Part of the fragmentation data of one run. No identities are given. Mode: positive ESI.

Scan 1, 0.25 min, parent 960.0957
762.6772 (100), 943.7968 (92), 532.1062 (90), 916.8705 (88), 236.0508 (85), 769.7228 (85), 953.3278 (84), 288.8208 (82), 312.9808 (82), 311.9927 (74), 509.9935 (74), 825.6917 (74), 170.8656 (70), 350.0938 (69), 356.9186 (67), 879.0105 (66), 299.0666 (62), 301.8954 (62), 235.9591 (59), 446.9422 (59), 501.8601 (59), 800.1531 (57), 666.8904 (56), 512.4999 (54), 521.8592 (54), 220.0559 (52), 242.8936 (52), 503.8639 (52)

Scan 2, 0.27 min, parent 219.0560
91.0545 (100), 111.8999 (100), 143.9973 (96), 200.0361 (96), 176.9962 (90), 188.0015 (85), 208.0579 (85), 191.0375 (83), 217.0078 (81), 130.0843 (79), 204.0472 (79), 217.0963 (79), 158.9782 (71), 217.1222 (67), 110.8519 (65), 144.0546 (62), 151.8681 (62), 104.1083 (60), 91.0678 (46), 216.9844 (46), 175.1187 (42), 115.0223 (38), 219.0589 (25)

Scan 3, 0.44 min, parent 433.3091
228.1196 (100), 229.1256 (31), 296.9985 (21), 141.1059 (20), 307.1778 (20), 264.0540 (17), 342.0566 (16), 210.1129 (16), 303.0862 (16), 360.0613 (15), 201.1300 (15), 218.8914 (15), 363.2062 (15), 132.0461 (15), 215.1360 (15), 179.0224 (14), 294.0905 (14), 316.1081 (14), 374.0998 (14), 256.0599 (13), 257.1023 (13), 165.0551 (11), 305.2485 (11), 138.0635 (10), 246.8893 (9), 333.0948 (7), 230.8695 (7), 226.2692 (6)

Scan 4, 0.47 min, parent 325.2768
202.0342 (100), 120.0823 (93), 206.1366 (83), 233.1431 (78), 183.0496 (74), 195.0605 (70), 195.1105 (69), 134.0432 (67), 184.0390 (67), 181.0974 (65), 265.2520 (65), 281.0612 (63), 208.0957 (61), 263.1656 (48), 171.1442 (41), 213.1935 (39), 123.0750 (30), 264.1253 (26), 266.2025 (26)

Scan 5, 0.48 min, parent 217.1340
120.0798 (100), 132.1090 (98), 93.8907 (96), 86.1178 (93), 201.1075 (89), 174.9980 (87), 157.0897 (78), 179.0970 (76), 95.0473 (64), 201.0115 (64), 112.9954 (58), 170.9880 (58), 155.0683 (53), 93.9042 (33), 190.1390 (29), 201.1300 (29)

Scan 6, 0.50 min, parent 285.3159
228.1190 (100), 283.1100 (99), 207.0376 (72), 244.0395 (70), 166.9885 (68), 245.9802 (68), 225.2227 (66), 243.2288 (66), 239.9469 (65), 247.2459 (62), 211.1093 (61), 115.0737 (59), 189.1249 (58), 249.1176 (58), 167.1171 (57), 283.1602 (57), 225.1065 (55), 233.2098 (55), 173.1521 (54), 237.2234 (50), 208.1071 (47), 271.1902 (46), 283.1368 (45), 177.1130 (43), 241.1445 (42), 239.1614 (41), 258.7163 (41), 283.2607 (41)

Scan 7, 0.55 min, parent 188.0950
146.0601 (100), 118.0642 (46), 131.9615 (41), 121.9748 (35), 141.0860 (34), 101.0269 (31), 170.9801 (30), 129.0561 (29), 186.1172 (29), 128.9860 (28), 168.0652 (28), 131.0054 (27), 172.1322 (27), 135.9438 (26), 141.9618 (26), 143.0677 (25), 143.1153 (25), 179.0809 (24), 144.1265 (23), 89.0359 (23), 142.9823 (23), 147.0657 (23), 147.9479 (23), 171.1129 (22), 115.0737 (18), 116.0578 (17), 167.9800 (12), 154.9989 (9)

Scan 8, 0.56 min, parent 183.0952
181.0671 (100), 139.0755 (49), 109.0637 (44), 141.9637 (44), 161.9480 (44), 173.0813 (44), 124.0505 (41), 165.0525 (41), 149.0246 (40), 111.0491 (38), 136.0738 (38), 152.0645 (36), 181.0437 (36), 157.9988 (31), 87.9128 (30), 179.9902 (25), 156.1333 (17)

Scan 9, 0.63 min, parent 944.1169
701.8792 (100), 626.9232 (82), 670.7198 (82), 402.8463 (69), 345.1220 (64), 510.9020 (62), 534.0961 (62), 729.4451 (58), 714.0261 (55), 930.5039 (38), 436.9061 (27), 199.0637 (11)

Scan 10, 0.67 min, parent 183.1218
136.0782 (100), 141.9598 (87), 126.1269 (57), 156.9448 (57), 146.0392 (55), 165.0625 (54), 181.1051 (47), 97.9679 (46), 142.9628 (46), 164.0771 (45), 150.0636 (44), 181.0704 (44), 145.0836 (43), 115.9612 (41), 123.0418 (41), 109.1010 (40), 125.0186 (39), 181.0463 (39), 90.1132 (38), 113.9640 (37), 159.9659 (37), 102.1380 (36), 170.9019 (35), 163.9369 (33), 140.9616 (27), 144.9734 (26), 140.8246 (16), 165.1239 (14)

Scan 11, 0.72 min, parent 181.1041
128.9859 (100), 156.1431 (100), 141.9568 (92), 159.9702 (86), 179.1048 (86), 113.9620 (82), 169.9485 (82), 158.9682 (80), 170.9748 (78), 155.0706 (74), 141.9747 (70), 137.0131 (58)

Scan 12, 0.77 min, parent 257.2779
247.1489 (100), 133.0818 (83), 109.1032 (75), 237.0088 (71), 163.8887 (67), 195.9146 (62), 149.1266 (61), 189.0455 (58), 221.0904 (58), 167.9749 (57), 135.1190 (55), 143.1105 (52), 154.9295 (52), 240.1503 (48), 211.2076 (38), 166.9704 (33), 149.1461 (28)

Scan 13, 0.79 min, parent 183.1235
141.9584 (100), 97.9672 (79), 151.9834 (55), 83.0122 (46), 117.9801 (45), 136.0736 (45), 124.0348 (43), 111.1161 (42), 162.9472 (41), 157.0296 (40), 163.9777 (38), 181.0772 (38), 132.0574 (36), 165.9920 (36), 138.0283 (34), 131.0850 (33), 142.9390 (33), 95.0821 (32), 140.9592 (32), 141.8395 (30), 147.0848 (29), 153.0550 (29), 114.9541 (28), 167.0140 (25), 181.1667 (25), 137.0597 (24), 129.0605 (21)

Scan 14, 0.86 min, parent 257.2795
95.0900 (100), 223.0566 (91), 237.0370 (89), 219.0592 (84), 239.0813 (79), 219.2068 (75), 119.0830 (73), 203.1132 (73), 238.1099 (68), 197.9029 (67), 255.1530 (67), 196.0985 (65), 220.2124 (65), 160.0667 (64), 238.2266 (60), 128.9566 (52), 239.1409 (51), 78.9774 (48), 235.0184 (48), 255.2230 (46), 191.0537 (44), 221.0726 (35), 142.9915 (19), 240.1750 (19), 188.9388 (8)

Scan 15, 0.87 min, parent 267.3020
265.1449 (100), 221.0407 (65), 189.0783 (58), 132.1010 (54), 141.1082 (53), 177.0051 (45), 188.0617 (45), 200.9408 (45), 251.0908 (45), 251.2012 (41), 209.0785 (40), 173.0080 (39)

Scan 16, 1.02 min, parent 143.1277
125.0946 (100), 103.0269 (19), 115.0545 (18), 113.9639 (18), 97.0640 (17), 100.9489 (17), 114.9712 (16), 122.9689 (15), 127.0406 (13), 127.1572 (9)

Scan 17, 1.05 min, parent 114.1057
99.7189 (100), 106.5203 (49)

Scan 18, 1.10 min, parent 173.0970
126.0911 (100), 105.0301 (92), 151.0549 (81), 128.0698 (79), 115.0924 (73), 113.0946 (48), 129.9345 (35)

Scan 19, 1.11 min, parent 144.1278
122.0195 (100), 125.0964 (94), 125.9839 (94), 130.9984 (90), 126.0978 (84), 115.0543 (71), 128.0743 (57), 121.9667 (25)

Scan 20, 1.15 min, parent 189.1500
144.0857 (100), 170.0158 (93), 167.9746 (79), 144.0690 (73), 142.9794 (71), 125.9839 (70), 111.0804 (68), 149.9587 (68), 107.0487 (62), 118.0644 (62), 147.0631 (62), 170.0651 (61), 145.0836 (59), 187.1157 (59), 159.9910 (55), 129.0514 (30), 169.0804 (27)

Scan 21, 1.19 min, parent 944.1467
339.1655 (100), 854.9963 (100), 227.0898 (89), 318.7953 (82), 696.0588 (82), 860.8195 (82), 426.8967 (80), 859.3312 (80), 851.1368 (77), 837.1616 (73), 743.4258 (68), 496.3287 (41), 767.8843 (41), 614.2850 (27)

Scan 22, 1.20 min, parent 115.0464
113.0184 (100), 102.1299 (82), 113.0671 (77), 104.0230 (72), 102.9137 (71)

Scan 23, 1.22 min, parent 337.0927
199.9123 (100), 181.0810 (91), 244.9922 (89), 320.2895 (88), 298.9184 (86), 209.0495 (79), 199.0550 (71), 276.9455 (71), 241.2183 (64), 335.1678 (64), 307.1076 (63), 205.0862 (54), 316.9220 (54), 243.8807 (43), 225.0224 (41), 298.2684 (41), 154.9591 (12), 155.1821 (11)

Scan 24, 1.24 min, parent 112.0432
100.6531 (100)

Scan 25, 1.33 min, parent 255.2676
219.2173 (100), 239.1471 (74), 110.0696 (43), 228.0324 (43), 172.9135 (40), 195.9171 (40), 237.1432 (38), 237.1126 (36), 253.2204 (32), 195.9505 (31), 197.0831 (28), 197.1837 (27), 241.1409 (21), 240.1438 (18), 121.1001 (15)

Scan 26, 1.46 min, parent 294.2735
166.0537 (100), 247.2053 (94), 235.1651 (89), 272.8807 (89), 160.1334 (85), 123.0418 (79), 189.0483 (79), 214.9784 (79), 233.0184 (79), 256.1492 (77), 231.1751 (68), 283.7802 (68), 176.9325 (62), 184.9418 (62), 247.1020 (62), 289.9992 (38), 161.1362 (32), 139.9406 (23), 277.2076 (19)

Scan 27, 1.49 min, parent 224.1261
177.0758 (100), 91.8577 (90), 112.9953 (86), 185.9850 (84), 141.9549 (80), 182.9659 (75), 125.0543 (73), 207.1348 (73), 211.0166 (73), 126.9665 (69), 143.1176 (63), 164.0338 (57), 144.9902 (51), 205.0208 (37), 154.9443 (12), 165.8152 (10)

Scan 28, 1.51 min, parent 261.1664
244.1107 (100), 221.0250 (98), 172.0954 (95), 245.1347 (95), 171.0944 (93), 185.9822 (91), 144.0785 (88), 167.1426 (86), 132.0985 (77), 259.1418 (72), 153.1411 (14)

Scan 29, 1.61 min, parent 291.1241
123.0435 (100), 139.0380 (73), 160.1298 (68), 165.0539 (46), 249.0851 (33), 163.0422 (32), 215.0655 (29), 184.0251 (28), 205.1089 (28), 213.0536 (28), 272.1475 (27), 289.2197 (27), 161.1344 (26), 240.0451 (26), 263.0423 (26), 125.0964 (24), 209.9481 (24), 161.0575 (24), 179.0247 (22), 257.8555 (22), 199.0184 (21), 273.0741 (21), 120.0512 (21), 140.1122 (21), 182.9549 (21), 289.1147 (21), 210.0923 (20), 124.0499 (20)

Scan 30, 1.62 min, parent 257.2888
124.9918 (100), 213.9666 (96), 240.1499 (96), 239.1456 (89), 103.0732 (85), 195.0629 (84), 188.9249 (80), 239.1179 (80), 199.0886 (75), 97.0619 (65), 196.9659 (65), 133.0265 (64), 94.1027 (62), 255.1114 (62), 255.1400 (56), 202.0847 (51), 255.0478 (49), 239.2133 (20), 240.1284 (13)

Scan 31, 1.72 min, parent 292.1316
160.1338 (100), 139.0351 (28), 123.0462 (27), 235.0123 (23), 175.1400 (22), 246.1237 (22), 231.0146 (22), 151.0429 (21), 147.0457 (20), 184.8633 (20), 102.0878 (20), 115.0096 (20), 199.7887 (18), 165.0601 (18), 190.1196 (18), 235.0917 (18), 223.0625 (17), 161.1397 (17), 188.0235 (16), 231.0600 (16), 179.0329 (16), 161.0589 (15), 166.0921 (15), 273.0640 (15), 158.1189 (15), 169.0443 (13), 131.0486 (13), 273.2225 (13)

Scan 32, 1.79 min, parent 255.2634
151.0990 (100), 192.2272 (98), 161.0627 (79), 219.2122 (76), 195.1019 (74), 239.1704 (74), 126.9754 (66), 197.0721 (64), 185.9823 (62), 235.0580 (59), 237.2200 (57), 252.9990 (53), 139.1106 (50), 213.1089 (47), 201.1777 (43), 215.9801 (41)

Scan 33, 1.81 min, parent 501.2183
299.1594 (100), 205.1518 (98), 223.0862 (98), 291.0436 (96), 231.0054 (94), 181.0757 (89), 445.1178 (89), 126.0666 (87), 482.2690 (85), 296.9605 (81), 272.8015 (77), 139.0331 (70), 279.0027 (70), 425.0199 (70), 442.9204 (68), 451.9330 (68), 321.0237 (66), 328.0109 (62), 441.3010 (62), 381.2271 (57), 157.0047 (55)

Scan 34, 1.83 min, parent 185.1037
183.0966 (100), 155.1276 (58), 155.1060 (56), 131.9523 (54), 155.0334 (53), 121.9712 (50), 168.9795 (50), 98.0802 (46), 169.0830 (44), 125.0620 (41), 114.9605 (40), 141.9605 (39), 99.9476 (34), 123.0836 (33), 137.0923 (30), 97.9679 (24), 144.1527 (21)

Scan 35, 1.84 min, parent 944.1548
651.0127 (100), 332.9818 (85), 273.9268 (82), 653.9153 (75), 735.2122 (59), 769.0930 (59), 723.9507 (56), 942.2745 (52), 383.1334 (51), 742.9489 (51), 422.7868 (48), 736.6050 (28), 619.1931 (23), 853.2694 (10), 733.0930 (8)

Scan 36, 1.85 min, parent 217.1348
144.0786 (100), 183.1005 (95), 179.0888 (71), 128.9882 (69), 199.1309 (64), 165.0933 (56), 170.9771 (55), 171.1075 (55), 199.0944 (52), 100.9948 (51), 186.9308 (43), 141.0963 (11)

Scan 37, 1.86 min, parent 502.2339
210.9674 (100), 442.2966 (94), 441.3053 (90), 229.8514 (88), 199.1028 (81), 399.0285 (81), 224.9598 (79), 222.8990 (73), 349.0071 (73), 385.0876 (73), 118.9961 (69), 192.8596 (69), 226.9791 (67), 413.2577 (65), 364.9869 (60), 447.4891 (38), 158.8955 (33), 354.0331 (33), 444.1233 (33), 385.2477 (17), 142.0221 (10)

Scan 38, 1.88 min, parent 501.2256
359.6797 (100), 327.1248 (87), 414.2697 (85), 265.1480 (84), 333.0509 (71), 273.0547 (69), 498.9218 (69), 207.9576 (67), 330.9912 (67), 299.1491 (65), 384.8533 (65), 323.8647 (64), 413.2496 (62), 443.2891 (62), 450.1283 (62), 303.1205 (60), 416.1757 (47), 457.3135 (42), 415.2749 (40), 289.2673 (36), 461.2329 (35), 137.0527 (31), 327.7154 (31), 290.6873 (20), 302.1685 (16)

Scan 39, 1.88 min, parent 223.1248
221.0902 (100), 174.0828 (94), 144.0547 (87), 223.1278 (85), 157.9712 (81), 183.1005 (72), 136.1108 (68), 141.9599 (66), 207.0345 (60), 145.0789 (55), 174.9898 (51), 181.8826 (47), 136.0899 (23), 157.0520 (23)

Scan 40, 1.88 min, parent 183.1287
141.9589 (100), 95.0511 (70), 163.9370 (67), 123.0783 (65), 181.0516 (64), 145.1148 (61), 140.9593 (56), 181.0795 (55), 105.0343 (52), 142.8962 (52), 155.1029 (50), 169.1245 (49), 165.0938 (46), 128.0767 (45), 139.0355 (40), 103.9541 (31), 167.0732 (27), 152.9541 (26), 143.9544 (25), 178.0437 (19), 140.1005 (15)

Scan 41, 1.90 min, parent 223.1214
125.0609 (100), 182.9658 (72), 149.0609 (67), 179.1127 (58), 221.0428 (54), 197.0051 (30)

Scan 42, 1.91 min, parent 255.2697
239.1570 (100), 236.9337 (87), 119.0482 (84), 253.1065 (80), 196.1011 (75), 227.0630 (72), 208.0982 (71), 193.9694 (69), 155.1078 (67), 235.0946 (66), 196.9660 (64), 239.1212 (59), 185.9172 (46), 209.1157 (46), 229.9872 (46)

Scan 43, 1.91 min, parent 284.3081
223.0954 (100), 120.0251 (94), 267.2487 (91), 207.1748 (87), 223.1367 (87), 137.0760 (85), 224.2111 (83), 187.1076 (81), 225.1064 (81), 156.1803 (80), 199.1730 (80), 278.9994 (80), 282.2765 (76), 257.2425 (72), 265.2516 (72), 265.1544 (68), 183.2109 (65), 228.1438 (65), 282.1060 (63), 206.1935 (57), 243.2316 (57), 97.9541 (54), 278.8265 (35), 184.1711 (31), 223.2021 (24)

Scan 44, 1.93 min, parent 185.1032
183.0960 (100), 125.0610 (42), 141.9599 (41), 113.9641 (38), 142.9605 (38), 153.0181 (38), 151.1113 (35), 154.0587 (35), 144.9207 (33), 97.9699 (32), 124.0836 (32), 182.9498 (30), 123.0815 (27), 155.0285 (27), 128.9385 (26), 167.1045 (26), 133.0381 (25), 183.0575 (24), 153.1782 (20), 146.9112 (18), 152.8902 (15), 123.1212 (9)

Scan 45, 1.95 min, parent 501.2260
489.3933 (100), 343.1728 (93), 220.8450 (80), 304.0988 (73), 348.0713 (71), 273.0977 (69), 493.2266 (63), 419.0556 (59), 380.1714 (54), 319.9589 (53), 496.6889 (53), 239.0846 (51), 309.0293 (49), 499.3892 (49), 193.7979 (47), 302.1273 (46), 440.0399 (46), 491.9325 (46), 352.3206 (39), 410.1973 (36), 305.1269 (25), 499.0246 (24), 462.4695 (22), 495.3459 (22)

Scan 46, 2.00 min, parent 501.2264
408.0113 (100), 139.0379 (93), 292.2434 (92), 255.1181 (75), 137.0609 (73), 268.1182 (70), 225.8203 (65), 83.9012 (62), 295.0022 (62), 323.0166 (62), 231.0358 (60), 124.8986 (58), 374.1111 (57), 223.0922 (53), 296.0217 (53), 290.7925 (48), 486.8515 (47), 442.2884 (40), 207.0633 (38), 431.2586 (23), 409.1497 (12)

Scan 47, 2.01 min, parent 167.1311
141.0540 (100), 126.9957 (42), 137.0341 (41), 134.9709 (34), 125.9910 (34), 111.0407 (33), 109.0304 (30), 151.0991 (30), 110.0990 (29), 150.0929 (29), 126.0309 (28), 111.0071 (27), 149.9648 (26), 116.0620 (20), 111.9801 (9)

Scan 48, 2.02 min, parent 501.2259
378.0437 (100), 478.7530 (86), 429.9989 (82), 145.0046 (76), 354.1754 (68), 455.0904 (68), 314.9872 (66), 331.0202 (63), 295.1833 (60), 297.1252 (60), 357.0651 (55), 376.0728 (55), 364.9831 (53), 255.2515 (52), 451.0366 (50), 365.0401 (44), 403.1216 (39), 448.1797 (39), 323.2169 (32), 441.4600 (18)

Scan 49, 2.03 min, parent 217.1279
144.0786 (100), 183.0994 (86), 105.0710 (72), 147.0849 (58), 201.0875 (56), 177.0096 (55), 178.0862 (52), 137.1320 (50), 201.1072 (50), 174.9873 (47), 197.0806 (45), 188.0753 (44), 137.0574 (42), 146.1234 (42), 199.0776 (42), 199.9462 (41), 133.0817 (40), 211.1785 (39), 92.0600 (37), 181.0811 (35), 127.9461 (30), 184.1090 (26), 95.9925 (19), 140.8778 (5)

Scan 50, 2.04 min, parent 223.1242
188.1299 (100), 187.0451 (98), 207.0603 (75), 189.8562 (72), 200.1010 (71), 186.0855 (63), 209.7552 (58), 173.1231 (52), 182.9713 (52), 159.8930 (51), 185.1772 (49), 203.1387 (32)

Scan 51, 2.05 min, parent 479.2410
209.0816 (100), 227.0905 (55), 137.0691 (36), 323.1310 (32), 169.0287 (28), 142.9891 (28), 311.1119 (27), 299.1055 (26), 372.0968 (25), 446.0085 (24), 283.1522 (24), 281.1029 (22), 297.8014 (21), 363.0960 (21), 365.1581 (21), 152.9984 (20), 219.0503 (20), 277.0649 (19), 317.2199 (19), 223.0629 (18), 390.9875 (18), 279.1458 (18), 167.0655 (17), 227.9606 (15), 382.6818 (6)

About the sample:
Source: Homo sapiens
Mass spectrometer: maXis
Method: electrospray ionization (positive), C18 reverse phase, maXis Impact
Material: skin swab
Extract: ethanol-water (1:1)
Clinical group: healthy
Data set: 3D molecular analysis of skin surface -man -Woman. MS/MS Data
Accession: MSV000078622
